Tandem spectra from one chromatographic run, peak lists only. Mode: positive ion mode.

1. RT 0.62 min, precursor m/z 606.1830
{170.019   6, 174.062   5, 182.035   5, 191.175   8, 200.041   19, 216.971   6, 243.059   8, 255.032   5, 263.068   6, 264.073   20, 272.066   10, 281.075   10, 282.078   6, 288.058   5, 296.034   4, 321.049   11, 322.053   7, 353.093   17, 354.093   4, 358.097   5, 362.098   100, 363.106   5, 365.104   5, 435.123   20, 438.146   6, 493.095   5}

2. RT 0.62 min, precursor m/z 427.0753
{131.949   8, 146.979   5, 153.004   6, 158.998   12, 161.010   10, 170.995   26, 177.005   9, 185.015   11, 186.077   5, 189.010   18, 194.994   10, 201.006   23, 203.022   13, 219.015   8, 237.024   13, 250.093   5, 255.038   6, 261.027   100, 264.064   6, 272.059   6, 279.039   83, 280.049   6, 281.046   10, 297.046   9, 321.055   12, 321.085   6, 325.084   6, 332.080   12}

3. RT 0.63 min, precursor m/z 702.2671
{127.042   4, 145.049   12, 163.060   38, 263.062   3, 272.067   11, 281.069   7, 325.115   16, 343.124   5, 353.091   14, 362.097   100, 363.100   7, 365.106   14}

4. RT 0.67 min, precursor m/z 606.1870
{91.039   7, 177.004   5, 183.042   5, 191.040   11, 200.047   9, 221.012   8, 236.051   5, 246.046   5, 249.019   6, 261.028   7, 264.066   41, 272.061   5, 279.037   9, 281.065   11, 282.068   10, 287.080   5, 293.065   7, 296.997   6, 329.072   6, 353.086   9, 354.099   5, 359.000   7, 362.097   100, 363.099   8, 363.714   5, 364.104   5, 365.105   21, 389.058   5, 435.119   19, 436.140   6, 484.126   6}

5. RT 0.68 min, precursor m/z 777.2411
{163.057   6, 251.071   6, 261.026   6, 264.068   9, 272.062   8, 275.012   7, 277.000   15, 278.003   6, 281.066   10, 289.000   9, 295.028   8, 302.010   5, 329.027   10, 330.034   5, 337.028   10, 353.093   17, 354.118   7, 359.060   7, 362.098   100, 363.102   11, 365.105   10, 379.027   13, 395.041   6, 397.039   31, 415.044   10, 433.018   26, 434.023   7, 435.018   20, 435.126   93, 436.017   6, 436.114   6, 437.125   8, 474.582   6, 479.056   6, 483.099   9, 679.148   6}

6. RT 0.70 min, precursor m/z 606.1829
{97.026   7, 162.034   6, 171.034   6, 187.010   5, 191.040   8, 200.046   10, 238.998   4, 261.027   8, 263.058   6, 264.068   9, 265.058   4, 269.009   4, 272.063   12, 273.077   4, 279.039   8, 282.064   5, 321.052   14, 329.030   8, 332.094   5, 344.082   11, 353.096   36, 362.099   100, 363.097   17, 365.104   13, 372.973   5, 381.065   4, 403.019   5, 406.125   7, 423.958   4, 435.124   7, 439.310   4, 511.150   4}

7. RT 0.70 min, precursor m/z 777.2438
{127.038   4, 245.017   4, 247.036   5, 263.065   4, 264.011   4, 264.069   18, 265.066   5, 266.060   4, 267.047   6, 270.964   4, 277.000   25, 319.008   6, 321.049   16, 329.036   4, 332.085   6, 337.020   12, 345.106   7, 350.016   4, 353.092   17, 362.095   100, 363.099   5, 365.102   16, 381.069   4, 387.056   5, 397.047   24, 398.044   5, 426.114   6, 433.016   30, 434.021   8, 435.024   20, 435.122   53, 436.137   7, 441.022   4, 479.042   5, 483.104   5, 552.118   4}

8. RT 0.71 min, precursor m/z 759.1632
{163.054   5, 203.015   5, 261.026   18, 279.042   47, 280.045   11, 280.999   4, 281.147   5, 291.041   7, 293.031   5, 321.051   49, 322.039   11, 338.987   5, 339.071   4, 345.110   5, 365.101   5, 381.071   8, 391.033   5, 402.062   5, 407.037   4, 417.042   26, 418.047   11, 419.049   10, 435.054   44, 441.089   10, 483.103   100, 484.100   10, 513.094   5, 521.072   5, 543.132   7, 564.098   5, 603.148   39, 604.017   4, 604.151   9, 605.130   4, 617.023   5, 622.040   5}

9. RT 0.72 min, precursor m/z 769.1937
{148.060   6, 158.975   6, 261.030   24, 262.040   9, 279.039   39, 307.035   7, 321.049   51, 322.054   15, 323.053   6, 354.117   6, 362.087   5, 365.107   12, 367.054   7, 372.064   5, 375.059   5, 383.075   5, 393.070   11, 394.065   6, 398.963   6, 417.053   7, 423.084   6, 425.067   10, 427.072   55, 428.081   5, 441.045   6, 479.061   6, 483.101   100, 484.107   14, 485.118   10, 502.145   6, 519.057   5, 529.136   6, 603.144   44, 603.219   5, 605.144   11, 622.039   16}

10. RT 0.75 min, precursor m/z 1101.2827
{321.047   21, 322.052   13, 353.090   7, 365.103   22, 385.052   6, 417.044   23, 417.223   7, 418.062   10, 419.046   9, 435.062   25, 435.131   7, 436.052   10, 483.101   51, 483.232   13, 484.111   19, 485.109   10, 491.568   8, 529.581   9, 543.117   20, 602.017   6, 603.141   83, 604.083   7, 604.149   27, 605.138   8, 606.143   6, 663.171   6, 666.575   8, 669.529   6, 671.941   6, 723.182   36, 724.187   6, 759.165   100, 760.166   14, 761.165   25, 765.157   6, 822.055   6}

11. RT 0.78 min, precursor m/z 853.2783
{138.057   4, 168.068   5, 204.086   19, 272.063   4, 277.002   3, 321.057   5, 325.115   4, 342.066   4, 350.161   4, 361.081   3, 365.105   12, 366.142   8, 381.113   5, 391.099   4, 403.940   4, 419.043   4, 436.149   4, 508.652   6, 509.192   6, 511.167   100, 512.161   25, 513.169   12, 524.080   4, 542.034   3, 596.557   4, 678.045   4, 768.131   4, 807.140   4}

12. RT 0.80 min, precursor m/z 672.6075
{146.027   8, 155.025   7, 163.059   7, 191.048   7, 200.046   19, 207.020   6, 221.057   6, 236.055   8, 237.045   9, 254.066   7, 261.025   17, 263.060   12, 272.065   48, 276.051   9, 279.033   13, 281.065   14, 294.007   6, 319.004   6, 322.043   6, 322.072   7, 332.083   6, 333.045   7, 339.928   6, 353.092   30, 355.104   7, 360.000   9, 362.098   100, 363.096   5, 372.058   5, 391.043   6, 405.062   9, 433.033   7, 434.083   8, 468.131   5, 483.096   8, 622.023   11}

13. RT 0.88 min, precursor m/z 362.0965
{98.976   28, 124.029   21, 127.037   52, 128.992   16, 134.996   24, 145.051   26, 155.026   35, 158.019   20, 161.015   32, 173.025   40, 179.027   25, 182.035   81, 182.996   39, 183.035   19, 185.039   28, 191.038   78, 200.043   40, 201.006   44, 203.051   42, 212.048   21, 219.017   37, 237.029   43, 238.031   17, 243.017   18, 251.060   17, 253.100   17, 254.058   18, 261.031   100, 263.060   25, 264.072   18, 265.013   22, 272.071   25, 279.038   70, 280.038   18, 321.054   22, 347.088   19}

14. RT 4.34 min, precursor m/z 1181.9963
{157.134   19, 169.132   23, 185.128   100, 227.174   16, 280.165   27, 298.213   92, 299.216   20, 411.298   23, 415.257   23, 426.239   40, 427.240   16, 464.223   15, 485.238   17, 525.339   17, 572.332   31, 682.896   15, 711.407   19, 729.399   18, 740.371   23, 741.368   15, 782.439   24, 784.948   34, 785.450   21, 785.946   18, 862.474   48, 866.474   17, 895.525   24, 896.515   18, 907.023   16, 907.521   16, 988.059   30, 1008.602   25, 1121.714   19, 1143.658   72, 1144.653   45, 1155.621   15}

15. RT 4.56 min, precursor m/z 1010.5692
{136.075   30, 143.117   34, 169.134   56, 183.146   30, 197.130   80, 205.119   72, 211.144   33, 230.114   38, 252.110   21, 280.166   65, 282.181   26, 298.176   41, 299.174   21, 325.184   100, 396.223   83, 408.223   24, 426.235   46, 448.232   26, 456.271   21, 509.307   45, 519.268   23, 554.309   23, 566.330   22, 572.329   51, 572.827   32, 622.392   47, 623.390   24, 679.414   23, 691.347   22, 729.402   28, 784.937   21, 792.492   21, 854.412   23, 862.476   64, 863.480   26, 933.512   26}

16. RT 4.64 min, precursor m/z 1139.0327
{110.070   13, 115.086   14, 169.135   20, 183.148   100, 184.154   29, 185.164   82, 205.119   14, 211.144   49, 213.160   81, 214.161   19, 226.121   41, 228.131   13, 252.109   16, 280.167   14, 310.212   50, 311.218   18, 325.185   25, 326.185   16, 354.176   66, 395.302   30, 415.252   12, 423.294   17, 424.298   14, 425.253   24, 448.237   13, 453.242   77, 454.251   24, 535.302   13, 552.309   20, 572.832   15, 666.355   13, 682.382   13, 824.124   14, 884.481   14, 933.507   13, 1051.572   17}

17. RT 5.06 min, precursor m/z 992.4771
{110.067   13, 120.084   12, 169.133   20, 183.148   62, 197.128   12, 198.124   25, 199.109   14, 211.142   42, 212.142   12, 217.132   13, 226.119   100, 226.153   27, 227.124   15, 230.116   13, 271.150   18, 322.172   14, 323.172   23, 325.190   13, 354.177   42, 412.252   15, 436.253   32, 453.243   18, 507.231   24, 511.279   14, 552.314   18, 583.838   15, 598.305   26, 604.838   12, 624.361   17, 640.380   33, 640.885   24, 697.367   19, 728.408   13, 729.412   15, 753.440   15, 862.474   20}

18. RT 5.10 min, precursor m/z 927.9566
{101.072   20, 115.084   32, 169.131   15, 183.113   20, 183.152   22, 198.123   28, 199.107   15, 211.143   54, 212.146   35, 217.131   23, 226.120   100, 226.157   20, 227.124   17, 242.152   26, 280.167   14, 282.181   23, 323.171   42, 327.164   22, 354.178   49, 397.229   19, 440.249   15, 453.247   20, 456.766   15, 461.221   15, 484.789   21, 507.225   32, 511.285   14, 527.318   16, 552.317   17, 574.841   18, 577.303   15, 596.375   15, 604.342   21, 624.368   19, 625.373   16, 862.478   17}

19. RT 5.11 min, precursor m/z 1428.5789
{183.148   32, 198.122   13, 211.144   22, 226.118   100, 227.121   14, 257.124   13, 260.102   14, 309.156   11, 323.171   27, 327.167   19, 339.205   12, 342.184   11, 388.164   13, 408.263   18, 436.253   57, 437.262   25, 440.247   16, 470.242   12, 507.232   13, 511.286   13, 598.299   32, 624.366   29, 625.374   12, 640.886   11, 697.370   15, 721.438   11, 753.458   11, 894.006   11, 946.520   12, 1016.323   10, 1059.622   12, 1190.171   10, 1190.410   14, 1190.666   12, 1191.187   11, 1354.442   11}

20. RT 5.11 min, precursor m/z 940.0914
{110.069   19, 129.103   15, 169.136   19, 171.116   15, 181.097   14, 183.149   62, 197.127   16, 198.121   22, 200.141   24, 211.147   27, 212.149   16, 226.119   100, 242.153   15, 252.119   18, 269.138   14, 308.193   14, 323.169   40, 339.175   19, 354.177   52, 365.209   14, 397.222   24, 440.253   17, 511.283   20, 598.298   17, 605.336   23, 624.370   16, 625.371   21, 626.403   14, 631.372   15, 640.378   18, 640.884   17, 694.389   15, 697.372   17, 753.440   14, 777.420   17, 889.541   15}

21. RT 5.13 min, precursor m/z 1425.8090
{183.113   15, 183.151   35, 198.124   16, 211.143   10, 226.121   95, 227.123   11, 252.108   12, 257.126   15, 309.153   14, 323.172   22, 327.166   14, 339.198   10, 342.178   11, 356.203   10, 422.238   11, 436.255   100, 437.261   13, 440.249   18, 470.243   19, 484.788   12, 511.285   19, 512.290   13, 596.377   12, 598.301   22, 624.367   30, 625.376   10, 640.380   20, 640.880   11, 697.374   12, 893.493   10, 1059.621   13, 1060.634   14, 1143.649   12, 1190.166   12, 1190.417   12, 1190.661   18}

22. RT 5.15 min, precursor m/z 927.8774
{86.096   15, 101.073   13, 110.069   25, 129.103   14, 181.100   21, 183.148   18, 185.094   13, 198.128   30, 211.142   34, 212.145   17, 217.135   22, 226.119   100, 230.112   24, 233.134   18, 268.123   13, 294.175   14, 308.200   13, 309.157   13, 323.176   24, 325.190   13, 339.203   17, 342.185   13, 452.289   18, 466.245   14, 468.219   14, 470.254   13, 485.259   19, 507.229   16, 596.374   13, 600.306   16, 624.364   16, 640.375   15, 697.383   31, 716.406   13, 729.403   13, 877.504   13}

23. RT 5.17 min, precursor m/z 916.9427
{110.070   21, 115.087   16, 129.103   11, 169.132   12, 183.149   51, 197.130   16, 198.126   17, 211.144   56, 226.118   100, 226.157   18, 233.127   13, 245.131   12, 252.108   11, 309.154   13, 323.172   27, 327.168   17, 339.203   17, 354.180   32, 436.257   20, 444.232   12, 453.247   11, 470.246   13, 484.790   12, 507.224   12, 511.288   20, 583.847   12, 598.301   12, 624.366   27, 625.377   13, 640.382   33, 640.880   16, 641.378   11, 697.370   21, 753.449   19, 889.523   11, 903.260   17}

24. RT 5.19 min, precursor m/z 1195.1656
{183.149   46, 197.128   14, 211.145   40, 226.118   100, 226.152   16, 257.124   18, 268.129   58, 280.164   15, 286.139   47, 298.177   13, 309.153   18, 323.170   41, 327.166   20, 339.206   16, 354.175   14, 371.227   34, 381.212   54, 399.224   37, 400.234   15, 426.231   16, 436.253   51, 437.260   19, 470.243   20, 507.218   14, 511.286   41, 598.306   19, 697.373   22, 729.412   13, 784.950   13, 862.484   22, 1059.613   17, 1060.582   15, 1060.615   16, 1060.931   14, 1143.646   25, 1145.664   14}

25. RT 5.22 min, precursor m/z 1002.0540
{115.086   32, 169.133   17, 183.149   63, 185.091   22, 197.129   17, 200.139   18, 205.121   22, 211.144   37, 217.133   25, 226.119   100, 226.157   25, 228.130   15, 245.126   17, 268.129   75, 286.138   60, 298.177   18, 323.171   34, 327.165   23, 339.199   25, 354.179   38, 371.227   21, 381.210   59, 382.214   19, 399.222   67, 400.222   18, 436.257   36, 440.252   28, 453.243   25, 454.244   17, 507.218   28, 511.288   27, 598.307   21, 624.368   19, 697.374   22, 721.421   16, 947.541   16}

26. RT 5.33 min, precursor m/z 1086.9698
{101.071   18, 183.151   27, 185.089   21, 197.126   22, 198.127   15, 211.141   40, 212.141   15, 226.118   100, 228.133   15, 268.132   46, 282.180   14, 286.139   20, 309.157   14, 323.172   44, 327.166   20, 371.234   17, 381.207   37, 396.225   14, 399.221   48, 436.258   28, 442.246   13, 448.258   13, 452.292   13, 453.244   14, 487.264   13, 511.285   35, 565.309   17, 598.313   16, 606.359   13, 624.372   35, 729.407   15, 785.442   16, 862.479   16, 905.464   20, 905.506   15, 1059.629   17}

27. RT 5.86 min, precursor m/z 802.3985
{79.056   3, 110.104   4, 111.077   3, 154.024   4, 220.037   37, 221.043   5, 250.044   6, 268.060   5, 286.068   7, 294.075   4, 337.274   100, 338.277   18, 362.092   3, 388.882   3, 417.301   3, 430.109   4, 447.043   3, 556.299   10, 557.312   5, 570.514   3, 604.329   6, 802.393   8}

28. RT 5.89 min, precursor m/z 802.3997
{145.045   3, 163.975   3, 184.076   3, 220.037   35, 243.150   4, 249.200   3, 268.061   5, 269.065   3, 325.175   3, 337.274   100, 338.274   21, 365.097   3, 393.212   3, 413.148   4, 437.180   6, 456.996   4, 477.273   4, 524.800   3, 556.299   12, 558.317   4, 568.626   4, 709.108   3, 766.988   4}

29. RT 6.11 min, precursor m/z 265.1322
{84.960   2, 128.890   2, 141.118   3, 142.999   3, 147.010   3, 159.033   3, 166.863   3, 181.035   4, 197.085   4, 202.998   3, 209.075   3, 211.103   30, 212.104   7, 213.106   3, 229.110   23, 230.114   6, 247.122   64, 247.169   3, 248.128   10, 249.121   3, 265.131   100}

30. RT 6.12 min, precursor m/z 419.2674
{211.100   19, 229.112   22, 247.121   57, 248.122   4, 265.133   100, 266.136   15, 267.136   4, 283.144   10}

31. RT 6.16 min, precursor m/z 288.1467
{99.048   7, 110.978   5, 113.076   6, 136.080   5, 160.973   7, 162.854   5, 167.024   7, 197.010   6, 197.040   8, 208.927   6, 211.097   6, 212.097   6, 213.145   6, 215.146   5, 226.952   6, 229.110   23, 241.970   6, 247.092   6, 247.123   65, 249.150   5, 252.124   6, 255.156   5, 261.062   5, 265.130   100, 265.940   5, 283.134   17}

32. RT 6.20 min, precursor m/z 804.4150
{90.989   5, 112.990   6, 151.009   6, 183.148   6, 206.202   5, 220.034   20, 221.040   8, 226.122   5, 265.126   5, 265.257   5, 268.064   16, 272.993   5, 277.024   5, 284.963   6, 310.899   6, 314.935   5, 327.181   6, 339.290   100, 340.290   26, 341.029   7, 386.028   6, 428.890   7, 444.705   5, 448.128   5, 466.130   7, 480.314   6, 530.819   6, 553.224   6, 603.148   5, 605.051   5, 606.334   8, 658.993   6, 669.045   7, 675.393   5, 740.977   5, 771.331   6}

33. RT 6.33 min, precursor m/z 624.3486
{393.971   5, 475.992   4, 477.990   6, 540.006   11, 558.015   3, 622.028   100}

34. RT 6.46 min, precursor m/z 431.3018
{95.085   6, 103.027   3, 109.099   8, 112.029   10, 112.992   6, 121.034   3, 123.116   4, 131.001   28, 132.002   4, 149.013   42, 167.022   60, 183.176   13, 185.031   6, 203.112   39, 212.119   5, 223.050   100, 224.053   10, 239.133   24, 240.132   5, 257.140   25, 257.214   4, 275.152   92, 276.157   19, 279.140   4, 293.164   30, 294.194   42, 294.696   12, 295.204   5, 303.707   7, 311.175   8, 331.179   72, 332.180   11, 349.190   64, 350.192   13, 351.189   3}

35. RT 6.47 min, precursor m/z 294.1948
{95.086   14, 98.982   6, 100.989   4, 109.096   5, 111.047   5, 112.028   10, 112.993   5, 120.087   5, 123.121   4, 131.002   38, 134.049   4, 134.997   5, 149.013   48, 149.074   4, 150.015   5, 155.025   5, 167.023   66, 168.024   5, 170.053   5, 185.034   4, 203.110   4, 223.048   16, 223.162   4, 237.119   5, 239.131   22, 239.177   5, 243.116   6, 254.067   4, 257.145   37, 261.136   8, 275.152   100, 276.158   20, 279.145   4, 292.192   4}

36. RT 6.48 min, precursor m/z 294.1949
{90.016   7, 96.093   6, 96.997   5, 100.989   9, 112.027   6, 112.998   6, 131.002   42, 149.015   33, 150.014   7, 160.003   5, 165.055   7, 167.021   44, 183.173   6, 185.033   7, 185.062   8, 223.048   30, 239.133   36, 257.142   35, 257.203   6, 258.143   15, 273.142   5, 275.153   100, 276.155   18, 277.153   8}

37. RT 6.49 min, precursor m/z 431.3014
{112.029   19, 131.000   34, 149.011   18, 165.161   5, 167.022   68, 183.170   22, 190.966   9, 198.990   7, 203.110   38, 203.155   5, 203.968   5, 211.967   6, 212.116   14, 223.049   100, 224.049   6, 225.054   7, 239.129   28, 240.141   6, 241.059   9, 243.134   6, 257.144   25, 258.152   8, 275.154   59, 276.155   12, 277.009   5, 293.162   28, 294.186   9, 297.150   10, 311.176   8, 313.171   7, 313.282   7, 321.206   5, 331.180   49, 349.191   43, 355.101   6, 385.093   5}

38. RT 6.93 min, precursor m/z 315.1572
{104.989   4, 105.033   5, 148.967   3, 149.059   6, 165.033   4, 192.124   4, 205.072   8, 207.088   4, 211.053   3, 219.174   7, 229.051   3, 239.131   21, 243.216   4, 253.062   3, 253.088   5, 257.145   25, 271.095   4, 272.111   6, 275.154   100, 276.154   8, 291.123   5, 293.165   25, 294.162   3, 311.168   3}

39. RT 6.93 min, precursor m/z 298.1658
{97.064   4, 131.003   4, 135.121   4, 145.022   4, 157.109   4, 159.117   3, 163.032   5, 184.083   3, 187.123   4, 188.083   4, 196.082   4, 201.086   4, 209.068   3, 212.118   4, 213.095   4, 215.108   6, 217.096   4, 221.063   4, 227.142   4, 239.130   16, 240.164   3, 243.211   3, 257.143   22, 265.151   4, 267.043   4, 275.152   100, 275.222   5, 276.158   29, 279.145   10, 281.142   4, 282.138   4, 293.067   3, 293.122   3, 293.161   35, 294.171   5, 298.165   4}

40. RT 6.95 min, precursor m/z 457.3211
{239.133   15, 240.136   4, 257.143   21, 275.153   100, 276.157   15, 277.185   6, 293.163   38, 294.167   6, 311.172   5}

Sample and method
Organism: Homo sapiens
MS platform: maXis
Sample: clinical group: healthy; material: breast milk; extract: methanol-water (4:1); method: positive ESI, C18 RP-UPLC, maXis Impact, 5 uL injection
